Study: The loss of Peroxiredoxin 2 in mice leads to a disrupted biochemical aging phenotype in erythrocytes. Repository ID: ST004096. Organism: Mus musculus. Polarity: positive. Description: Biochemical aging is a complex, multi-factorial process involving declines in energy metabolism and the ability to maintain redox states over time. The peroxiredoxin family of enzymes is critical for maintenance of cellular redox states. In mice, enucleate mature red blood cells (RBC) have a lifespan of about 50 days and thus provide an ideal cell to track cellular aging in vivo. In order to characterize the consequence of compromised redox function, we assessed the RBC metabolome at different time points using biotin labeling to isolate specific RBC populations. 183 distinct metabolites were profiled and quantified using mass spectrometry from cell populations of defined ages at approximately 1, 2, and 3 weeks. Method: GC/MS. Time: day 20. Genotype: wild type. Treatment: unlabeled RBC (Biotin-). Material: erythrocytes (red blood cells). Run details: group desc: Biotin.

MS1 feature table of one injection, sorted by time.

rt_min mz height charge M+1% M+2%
13.81 327.2 6.0e4 - - -
13.81 96.8 7.1e4 - - -
13.82 355.1 7.2e4 - - -
13.82 355.9 6.5e4 - - -
13.82 299.2 1.1e5 - - -
13.83 69.1 7.0e4 - - -
13.83 266.4 6.2e4 - - -
13.83 97.1 6.5e4 - - -
13.84 311.4 1.1e5 - - -
13.84 129.2 6.4e4 - - -
13.84 71.1 6.3e4 - - -
13.84 117.1 6.0e4 - - -
13.84 192.8 8.4e4 - - -
13.85 191.1 2.7e5 - - -
13.86 146.7 2.1e5 - - -
13.86 131.1 1.1e5 - - -
13.86 55.1 9.2e4 - - -
13.86 56.1 9.0e4 - - -
13.86 57.1 6.5e4 - - -
13.87 283.1 1.2e5 - - -
13.87 135.1 9.3e4 - - -
13.88 265.3 6.7e4 - - -
13.88 298.8 6.6e4 - - -
13.88 102.9 6.7e4 - - -
13.89 342.0 9.4e4 - - -
13.89 72.5 2.5e5 - - -
13.89 163.1 6.6e4 - - -
13.89 69.0 6.5e4 - - -
13.90 95.5 1.0e5 - - -
13.91 429.2 1.2e5 - - -
13.91 221.1 1.2e5 - - -
13.91 355.0 8.7e4 - - -
13.91 72.1 1.1e5 - - -
13.91 249.1 7.2e4 - - -
13.91 222.2 6.6e4 - - -
13.91 326.0 1.0e5 - - -
13.91 177.0 9.2e4 - - -
13.91 93.1 7.1e4 - - -
13.91 283.3 7.0e4 - - -
13.92 191.2 1.2e5 - - -
13.93 72.5 2.5e5 - - -
13.94 280.4 7.5e4 - - -
13.94 149.2 7.9e4 - - -
13.94 206.2 2.0e5 - - -
13.94 205.2 8.5e4 - - -
13.96 205.7 1.0e5 - - -
13.96 145.7 6.8e4 - - -
13.96 96.4 9.4e4 - - -
13.98 267.2 1.0e5 - - -
13.98 194.4 6.5e4 - - -
13.98 266.9 1.1e5 - - -
13.98 149.2 7.6e4 - - -
13.98 77.1 7.9e4 - - -
13.99 299.2 1.5e5 1 28 19
13.99 280.4 7.0e4 - - -
13.99 205.3 1.1e5 - - -
14.00 103.1 6.6e4 - - -
14.01 95.4 7.1e4 - - -
14.02 193.1 1.3e5 - - -
14.02 428.9 6.5e4 - - -
14.03 415.1 7.3e4 - - -
14.03 205.1 1.0e5 - - -
14.03 119.0 6.1e4 - - -
14.04 190.7 1.1e5 - - -
14.04 72.4 1.7e5 - - -
14.04 205.8 9.9e4 - - -
14.05 429.2 9.0e4 - - -
14.06 133.3 7.8e4 - - -
14.06 327.0 1.3e5 - - -
14.06 265.0 9.2e4 - - -
14.06 204.1 6.4e4 - - -
14.07 430.1 6.7e4 - - -
14.07 221.4 7.8e4 - - -
14.07 95.3 7.2e4 - - -
14.08 59.1 6.7e4 - - -
14.08 145.5 6.2e4 - - -
14.08 326.7 8.2e4 - - -
14.08 197.2 7.5e4 - - -
14.08 355.3 6.6e4 - - -
14.09 327.2 9.8e4 - - -
14.09 313.3 7.3e4 - - -
14.09 342.6 7.1e4 - - -
14.10 96.1 1.6e5 - - -
14.10 66.7 6.3e4 - - -
14.10 211.1 6.6e4 - - -
14.10 279.2 6.5e4 - - -
14.11 355.1 1.2e5 - - -
14.11 268.1 6.3e4 - - -
14.11 145.9 7.1e4 - - -
14.12 97.2 6.1e4 - - -
14.12 72.4 1.8e5 - - -
14.12 251.1 6.0e4 - - -
14.13 341.1 2.9e5 - - -
14.13 266.7 9.5e4 - - -
14.13 55.1 9.3e4 - - -
14.13 415.1 7.4e4 - - -
14.14 429.0 1.2e5 - - -
14.14 280.3 8.0e4 - - -
14.14 344.1 7.1e4 1 21 -
14.14 133.0 1.3e5 - - -
